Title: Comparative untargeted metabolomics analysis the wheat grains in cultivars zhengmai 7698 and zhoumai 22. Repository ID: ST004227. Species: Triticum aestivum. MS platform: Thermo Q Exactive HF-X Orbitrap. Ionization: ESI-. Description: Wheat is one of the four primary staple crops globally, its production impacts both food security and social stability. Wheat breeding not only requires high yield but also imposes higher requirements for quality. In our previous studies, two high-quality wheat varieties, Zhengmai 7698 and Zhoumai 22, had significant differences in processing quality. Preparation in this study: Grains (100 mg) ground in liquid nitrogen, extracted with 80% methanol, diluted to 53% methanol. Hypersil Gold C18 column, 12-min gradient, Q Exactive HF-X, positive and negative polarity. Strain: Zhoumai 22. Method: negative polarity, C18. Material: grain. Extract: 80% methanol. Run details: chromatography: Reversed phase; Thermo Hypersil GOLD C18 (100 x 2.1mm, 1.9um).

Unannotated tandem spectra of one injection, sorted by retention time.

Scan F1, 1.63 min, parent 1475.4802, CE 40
141.1855:12 300.9837:100 528.9728:10 711.0391:16 1475.4669:39

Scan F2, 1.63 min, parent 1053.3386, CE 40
148.0060:24 260.0219:20 263.1480:23 300.9818:100 351.7592:22

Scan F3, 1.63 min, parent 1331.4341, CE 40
95.0247:25 159.1788:32 301.0040:100 430.3034:33 565.8681:37 665.2139:43 695.9689:30 1128.9547:33

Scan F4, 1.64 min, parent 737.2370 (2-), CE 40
102.2351:14 115.2776:13 153.9131:14 179.0556:20 232.8844:18 269.1966:12 300.9798:100 324.5699:13 350.3416:16 709.2624:30 737.2388:53 1467.8529:15

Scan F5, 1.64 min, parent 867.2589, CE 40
90.0183:11 152.9558:10 300.9997:100 334.2341:12 563.6038:10 710.6970:23

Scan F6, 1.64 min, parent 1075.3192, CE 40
90.9858:14 95.9423:11 134.0872:15 300.9984:100 433.1028:14 506.2303:12 580.8284:13 642.8427:14 709.4257:21 885.7586:15

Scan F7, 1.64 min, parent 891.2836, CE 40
61.9955:21 154.8378:23 285.2339:23 300.9709:100 301.0145:80 489.0145:27 506.8902:25 573.7274:26 709.3351:54

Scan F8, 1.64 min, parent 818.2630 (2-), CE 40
125.9840:15 135.0350:15 300.9640:48 301.0070:100 395.0081:16 667.9807:16 709.8356:42 818.2659:32 1283.8878:19

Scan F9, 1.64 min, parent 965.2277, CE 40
130.9428:16 282.9764:19 300.9831:100 469.7258:16 485.1169:16 563.7758:16 583.0911:17 750.8982:17 764.6693:21 816.5951:17

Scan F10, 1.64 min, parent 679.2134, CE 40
81.9120:17 102.0640:17 300.9651:30 301.0076:100 377.3372:19 500.5247:21

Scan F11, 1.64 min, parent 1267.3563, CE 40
227.2767:15 254.1974:16 300.9819:100 301.0397:29 537.0253:17 713.1516:32 844.2685:18

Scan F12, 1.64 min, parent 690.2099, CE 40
100.0400:41 142.0516:51 145.9406:23 300.9666:45 301.0082:100 526.4743:22

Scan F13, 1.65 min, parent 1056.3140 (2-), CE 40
211.7221:41 213.7293:37 273.1978:41 300.9717:95 301.0114:100 710.3830:87

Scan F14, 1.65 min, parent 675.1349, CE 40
58.0343:20 72.9924:22 133.0150:65 185.9585:23 258.8112:20 264.9043:21 300.9716:100 301.0154:62 311.8222:20 364.2675:20 379.9951:25 462.8489:23 503.1719:37

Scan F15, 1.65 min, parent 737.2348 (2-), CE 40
118.1842:20 125.6493:18 155.1100:16 158.8998:22 161.3891:18 202.8345:21 215.3525:29 215.3766:79 215.3975:81 215.4177:32 215.4496:25 261.0716:21 293.7532:18 300.9822:99 301.0412:23 311.4918:18 338.5777:18 737.2458:100 791.3396:20

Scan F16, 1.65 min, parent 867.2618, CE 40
63.9026:6 190.1858:8 245.8480:8 300.9831:100 448.0790:9 468.0054:8 717.3527:27

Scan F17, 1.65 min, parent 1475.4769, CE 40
134.0710:15 300.9129:17 300.9724:100 301.0324:37 449.5022:17 717.3311:25 1475.4791:70

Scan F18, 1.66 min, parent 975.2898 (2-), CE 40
162.5797:7 214.2515:100 301.0035:21 627.9920:7 1212.0168:8 1307.9967:7

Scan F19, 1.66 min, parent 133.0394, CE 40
52.4135:41 56.7191:40 62.5126:100 73.7067:42 97.2947:41

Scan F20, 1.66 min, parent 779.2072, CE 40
87.9980:9 107.8667:8 136.0906:9 300.9982:100 357.6803:10 418.0991:10 533.0089:11 544.1235:10 712.0540:32

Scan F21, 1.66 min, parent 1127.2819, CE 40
198.0189:18 300.9714:100 301.0150:64 492.0056:19 541.7935:20 623.1158:25 710.1818:39 865.6447:21 883.4921:22

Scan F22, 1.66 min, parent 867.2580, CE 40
74.0212:25 175.9127:28 184.9664:25 236.9473:24 300.9774:100 588.3389:25 711.0662:47 774.7380:28

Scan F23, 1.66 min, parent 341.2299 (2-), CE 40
59.0126:81 71.0127:48 85.0282:7 87.0083:4 89.0232:100 95.0134:3 101.0232:29 113.0233:30 119.0339:39 131.0342:6 143.0342:8 149.0463:4 161.0447:12 179.0554:58 215.3646:4 221.5879:2

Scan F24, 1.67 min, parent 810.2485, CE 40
62.0522:15 63.0121:17 73.9933:16 213.2087:17 300.9940:100 366.7475:20 523.7912:21 709.8150:41

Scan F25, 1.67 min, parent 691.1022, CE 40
56.0851:14 97.0181:12 133.0144:30 133.0979:13 139.0368:14 148.9665:14 158.0239:14 300.9745:100 301.0164:42 341.9762:14 462.9544:17 471.8450:16

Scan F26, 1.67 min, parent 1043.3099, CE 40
117.8609:24 273.0612:22 300.9758:100 301.0176:48 710.1347:40 787.4468:27 958.5873:24 986.4240:25

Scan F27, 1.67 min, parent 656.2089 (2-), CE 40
101.0229:29 102.4971:25 179.0557:43 254.3743:25 300.9673:65 301.0089:100 656.2137:86 672.7519:27 710.2588:46 863.8300:32 1106.0197:30

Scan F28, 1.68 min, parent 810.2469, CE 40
119.1192:16 131.8983:16 158.8174:22 167.1418:17 204.8478:17 301.0063:100 393.8652:17 710.1456:33

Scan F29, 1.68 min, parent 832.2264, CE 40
61.0683:46 105.9504:60 114.1266:47 203.1082:49 267.3369:51 301.0072:100 668.6165:67 790.5916:58

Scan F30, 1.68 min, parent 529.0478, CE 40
97.0029:7 133.0146:10 186.9310:15 214.2272:10 214.2517:100 297.2886:6 300.9793:20 301.0143:12 529.0502:18

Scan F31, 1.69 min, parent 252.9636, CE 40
71.0126:8 72.9925:2 89.0232:2 96.9590:16 115.0026:34 133.0133:100 217.1312:4 252.9637:10

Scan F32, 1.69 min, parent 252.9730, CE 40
71.0126:9 72.9918:2 96.9589:16 115.0025:36 133.0131:100

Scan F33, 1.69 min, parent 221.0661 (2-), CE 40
55.0181:12 59.0132:43 62.4682:12 62.4714:19 71.0133:34 72.9924:13 73.0290:13 83.0134:25 85.0289:23 87.0082:11 89.0241:19 92.9957:30 99.0082:15 101.0232:52 103.0031:11 113.0023:24 113.0244:18 117.0190:11 129.0197:26 131.0349:11 159.0298:14 161.0454:10 161.4007:10 192.9304:15 206.0245:19 221.0662:100 300.9879:53 379.9977:10

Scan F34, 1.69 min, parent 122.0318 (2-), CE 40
57.4104:11 62.4446:12 62.4476:18 68.6706:11 76.7674:9 91.8969:10 122.0327:17 130.9256:11 159.6617:10 213.6380:100 213.6646:86 227.1118:11

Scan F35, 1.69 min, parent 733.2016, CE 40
219.2248:100 219.2484:81 284.2654:37 300.9484:34 301.0067:70

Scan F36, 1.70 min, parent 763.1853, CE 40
78.9586:23 81.0862:7 91.9449:7 96.9591:71 96.9684:42 135.9019:7 137.8420:7 148.9978:7 214.2486:100 267.8743:8 301.0042:24 390.4550:7 538.7985:8

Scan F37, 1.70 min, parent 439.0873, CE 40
78.9579:28 96.9600:100 96.9694:94 202.9537:3 214.2327:6 214.2685:3 300.9790:2 304.9873:2 439.0865:7

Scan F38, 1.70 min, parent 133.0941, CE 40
52.9855:52 56.5284:51 60.3787:48 62.3870:100 66.6470:60 74.4263:54 77.1421:57 83.7825:58

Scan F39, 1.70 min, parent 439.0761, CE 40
78.9579:29 96.9598:100 96.9693:92 202.9529:3 244.9629:2 304.9877:3

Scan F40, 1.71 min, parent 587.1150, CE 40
52.0505:16 98.0418:18 167.9275:14 210.9944:22 300.9774:100 305.0239:43 319.0368:19 358.3516:16 421.0721:18 503.1689:29 541.1170:23

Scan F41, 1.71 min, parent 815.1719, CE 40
91.1037:20 97.1246:19 148.8656:18 158.9849:22 244.9856:23 301.0020:100 710.7523:37

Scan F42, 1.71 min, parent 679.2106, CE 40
93.8623:50 149.1252:49 300.9738:100 301.0193:98 589.9733:52

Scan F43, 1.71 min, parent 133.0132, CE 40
51.6629:95 52.1005:88 53.6211:75 54.9574:79 62.4327:100 69.7549:98 70.7128:73 76.2820:75 81.3363:82

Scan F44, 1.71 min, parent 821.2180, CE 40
85.0001:18 91.0734:15 121.0226:17 133.0138:28 300.9607:30 301.0025:100 308.2912:17 320.3465:16 355.1591:18 355.2187:16 710.6047:33 769.2961:20

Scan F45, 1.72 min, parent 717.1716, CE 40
87.0085:32 213.0016:32 287.8375:19 300.9667:40 301.0086:100 368.7224:18 700.9293:20 710.5804:27

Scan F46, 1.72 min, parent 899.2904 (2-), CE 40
146.5015:14 207.2778:16 231.2703:15 300.9851:100 710.4282:20 710.5577:33

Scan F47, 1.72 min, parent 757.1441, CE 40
75.9568:15 75.9749:15 108.8815:14 300.9896:100 301.2078:14 624.5660:16 710.5608:30

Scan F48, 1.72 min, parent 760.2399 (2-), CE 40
105.3075:10 177.9193:11 214.0575:11 215.6622:100 215.6880:28 300.9676:12 301.0009:26 862.7215:11

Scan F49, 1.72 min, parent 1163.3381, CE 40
159.1003:26 248.9061:29 300.9659:100 301.0223:66 712.0179:25 712.2422:27 912.1141:30 960.9822:29

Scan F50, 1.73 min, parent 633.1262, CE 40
79.0913:43 180.9345:43 300.9887:100 528.4286:49

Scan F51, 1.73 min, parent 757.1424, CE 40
88.8769:21 139.9076:26 200.1294:21 300.9671:47 301.0099:100 340.2670:28 354.2338:22 542.1204:21 664.5205:24 710.0596:44
